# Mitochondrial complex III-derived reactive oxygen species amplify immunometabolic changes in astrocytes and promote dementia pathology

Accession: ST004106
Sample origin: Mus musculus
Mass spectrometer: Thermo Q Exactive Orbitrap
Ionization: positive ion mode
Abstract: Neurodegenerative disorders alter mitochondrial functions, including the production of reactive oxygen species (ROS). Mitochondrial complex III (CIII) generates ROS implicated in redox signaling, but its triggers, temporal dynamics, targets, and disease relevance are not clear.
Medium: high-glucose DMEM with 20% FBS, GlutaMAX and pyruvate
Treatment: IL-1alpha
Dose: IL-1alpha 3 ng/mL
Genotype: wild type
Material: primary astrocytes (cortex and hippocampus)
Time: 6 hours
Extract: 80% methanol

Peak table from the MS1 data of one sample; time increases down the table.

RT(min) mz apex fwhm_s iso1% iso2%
2.24 116.107 4.4e4 20 - -
2.24 179.063 3.7e4 11 - -
2.26 193.143 3.7e5 10 - -
2.26 274.273 3.0e5 20 20 -
2.26 510.355 2.6e5 21 30 -
2.26 396.310 1.6e5 21 28 -
2.26 482.360 1.3e5 21 35 -
2.26 230.247 1.1e5 16 - -
2.26 210.170 1.0e5 9 - -
2.26 246.152 8.8e4 11 - -
2.26 534.295 6.7e4 17 - -
2.26 384.310 5.6e4 16 - -
2.26 215.125 4.8e4 8 - -
2.26 342.336 4.0e4 18 - -
2.26 170.117 3.5e4 14 - -
2.26 478.328 3.3e4 16 - -
2.26 237.874 3.0e4 18 - -
2.28 502.292 4.0e5 21 28 -
2.28 466.329 2.6e5 25 - -
2.28 394.294 2.5e5 19 28 -
2.28 442.352 1.7e5 20 - -
2.28 386.326 1.3e5 20 - -
2.28 218.128 7.6e4 11 - -
2.28 452.312 6.9e4 16 - -
2.28 516.305 4.9e4 21 - -
2.28 223.154 4.3e4 10 - -
2.28 501.335 3.9e4 16 - -
2.28 542.322 3.9e4 17 - -
2.28 536.165 3.2e4 145 - -
2.30 482.324 3.1e5 23 32 -
2.30 369.078 1.3e5 11 25 -
2.30 135.101 4.5e4 11 - -
2.30 340.320 4.5e4 21 - -
2.30 465.316 4.4e4 18 - -
2.30 753.447 3.7e4 18 - -
2.30 158.081 3.3e4 57 - -
2.30 504.306 3.3e4 25 - -
2.32 344.227 3.9e5 10 15 -
2.32 370.295 3.8e5 19 19 -
2.32 480.308 2.0e5 23 26 -
2.32 147.076 6.8e4 60 - -
2.32 203.139 6.7e4 13 - -
2.32 462.303 5.6e4 21 - -
2.32 444.368 4.4e4 19 - -
2.32 327.200 4.3e4 9 - -
2.32 509.342 4.2e4 21 - -
2.32 262.237 4.1e4 11 - -
2.32 524.274 3.9e4 24 - -
2.32 156.138 3.5e4 43 - -
2.32 268.096 3.4e4 11 - -
2.32 491.360 3.1e4 20 - -
2.34 282.279 1.1e5 27 - -
2.34 128.107 6.8e4 242 - -
2.34 443.355 5.4e4 20 - -
2.34 358.294 3.4e4 20 - -
2.34 304.248 3.1e4 17 - -
2.34 162.091 3.0e4 10 - -
2.36 468.308 3.4e5 23 - -
2.36 438.297 2.1e5 23 25 -
2.36 304.299 1.9e5 27 23 -
2.36 205.097 6.9e4 10 - -
2.36 90.091 5.2e4 38 - -
2.36 269.211 4.9e4 19 - -
2.36 301.284 4.1e4 18 - -
2.36 309.203 3.8e4 11 - -
2.38 328.175 5.8e4 17 - -
2.38 464.336 4.2e4 19 - -
2.41 300.201 3.4e5 10 13 -
2.41 246.242 1.3e5 19 - -
2.41 454.292 1.2e5 24 24 -
2.41 283.175 1.2e5 12 - -
2.41 438.320 8.5e4 19 29 -
2.41 368.279 8.2e4 18 - -
2.41 454.328 3.6e4 18 - -
2.41 284.331 3.6e4 24 - -
2.41 287.221 3.2e4 10 - -
2.43 469.311 7.7e4 19 - -
2.43 279.091 4.5e4 15 - -
2.43 83.063 4.5e4 30 - -
2.43 204.113 3.6e4 10 - -
2.45 344.279 1.4e5 18 24 -
2.45 416.336 9.9e4 25 26 -
2.45 343.295 8.5e4 18 - -
2.45 179.128 5.6e4 12 - -
2.45 209.138 4.7e4 12 - -
2.45 156.077 4.2e4 72 - -
2.45 189.123 4.1e4 9 - -
2.45 412.305 3.0e4 18 - -
2.47 414.321 1.3e5 21 28 -
2.47 298.273 9.3e4 23 - -
2.47 356.279 3.2e4 10 - -
2.49 272.131 2.0e5 12 17 -
2.49 342.263 6.3e4 18 - -
2.49 186.112 3.4e4 18 - -
2.51 239.148 3.9e5 10 13 -
2.51 256.175 2.6e5 10 12 -
2.51 88.076 9.6e4 20 - -
2.53 348.325 5.8e4 30 32 -
2.56 100.076 4.0e5 14 6 -
2.56 100.112 8.2e4 27 - -
2.56 192.159 5.1e4 14 - -
2.58 331.204 1.7e5 14 20 -
2.60 482.293 6.1e4 20 - -
2.60 302.305 5.6e4 34 - -
2.60 157.083 3.5e4 8 - -
2.60 177.142 3.1e4 54 - -
2.62 174.149 5.7e4 15 - -
2.62 526.313 4.7e4 29 - -
2.62 318.279 4.6e4 26 - -
2.62 218.211 4.4e4 16 - -
2.62 387.293 3.7e4 20 - -
2.64 517.330 2.7e5 20 - -
2.64 217.104 1.4e5 11 - -
2.64 500.303 9.6e4 17 30 -
2.64 388.305 8.6e4 21 - -
2.64 522.286 6.3e4 20 36 -
2.64 316.248 6.0e4 17 - -
2.67 212.149 1.6e5 9 - -
2.67 464.282 9.2e4 21 33 -
2.67 193.002 6.7e4 65 - -
2.67 207.017 3.7e4 53 - -
2.67 133.086 3.2e4 8 - -
2.69 204.105 4.6e4 11 - -
2.73 172.097 7.4e4 13 - -
2.73 138.091 6.3e4 21 - -
2.73 518.335 6.0e4 16 - -
2.73 208.154 3.1e4 11 - -
2.75 386.289 1.4e5 20 - -
2.75 239.079 9.9e4 8 - -
2.75 198.052 9.1e4 8 - -
2.75 524.297 6.2e4 28 34 -
2.75 222.052 5.2e4 9 - -
2.75 181.025 4.8e4 8 - -
2.75 314.232 4.4e4 15 - -
2.78 384.274 5.7e4 19 - -
2.80 190.143 1.0e5 11 - -
2.82 353.047 8.2e4 12 - -
2.84 134.081 5.6e4 8 - -
2.84 117.066 3.9e4 56 - -
2.87 104.107 8.0e4 38 - -
2.87 207.081 5.0e4 51 - -
2.89 130.086 3.1e5 16 6 -
2.89 320.294 2.2e5 21 23 -
2.89 360.274 1.5e5 12 21 -
2.89 267.145 6.2e4 9 - -
2.89 300.216 4.5e4 7 - -
2.91 168.123 2.9e5 5 - -
2.91 266.172 2.6e5 7 - -
2.91 173.078 2.2e5 5 - -
2.91 288.216 2.0e5 8 16 -
2.91 302.243 1.8e5 7 - -
2.91 358.258 1.2e5 9 - -
2.91 169.133 6.4e4 9 - -
2.91 247.153 3.9e4 5 - -
2.93 450.321 1.7e5 11 35 -
2.93 432.310 1.2e5 11 24 -
2.93 286.201 9.5e4 8 - -
2.93 467.347 8.6e4 11 33 -
2.93 414.299 6.4e4 12 30 -
2.93 472.303 5.4e4 13 30 -
2.93 197.077 4.2e4 7 - -
2.93 176.128 3.7e4 5 - -
2.96 248.169 1.7e5 11 - -
2.96 129.102 1.4e5 30 - -
2.96 230.175 3.9e4 13 - -
2.96 185.059 3.7e4 55 - -
2.96 86.024 3.4e4 55 - -
2.96 248.163 3.2e4 12 - -
2.98 332.242 1.9e5 11 22 -
2.98 274.201 9.7e4 9 17 -
2.98 330.227 3.8e4 14 - -
2.98 206.139 3.0e4 12 - -
3.02 74.060 2.5e5 23 - -
3.02 533.325 4.1e4 21 - -
3.09 143.081 3.8e4 236 - -
3.11 164.930 5.0e4 58 - -
3.13 199.119 6.6e4 175 - -
3.15 226.939 4.5e4 14 - -
3.17 117.102 3.5e4 168 - -
3.19 243.064 1.1e5 23 - -
3.19 89.060 4.9e4 300 - -
3.19 124.964 3.5e4 18 - -
3.19 82.945 3.4e4 116 - -
3.19 208.154 3.0e4 21 - -
3.21 245.971 3.3e4 14 - -
3.21 241.227 3.2e4 69 - -
3.24 239.025 9.4e4 15 - -
3.24 184.060 8.8e4 23 - -
3.24 107.967 8.0e4 32 - -
3.24 185.023 7.1e4 22 - -
3.24 121.047 4.2e4 24 - -
3.24 79.035 3.7e4 6 - -
3.24 393.297 3.6e4 34 - -
3.24 79.006 3.4e4 8 - -
3.26 225.999 3.3e4 21 - -
3.26 112.539 3.0e4 14 - -
3.28 96.048 1.8e5 25 - -
3.28 266.975 3.1e4 22 - -
3.30 123.049 5.5e4 17 - -
3.32 94.032 1.3e5 51 - -
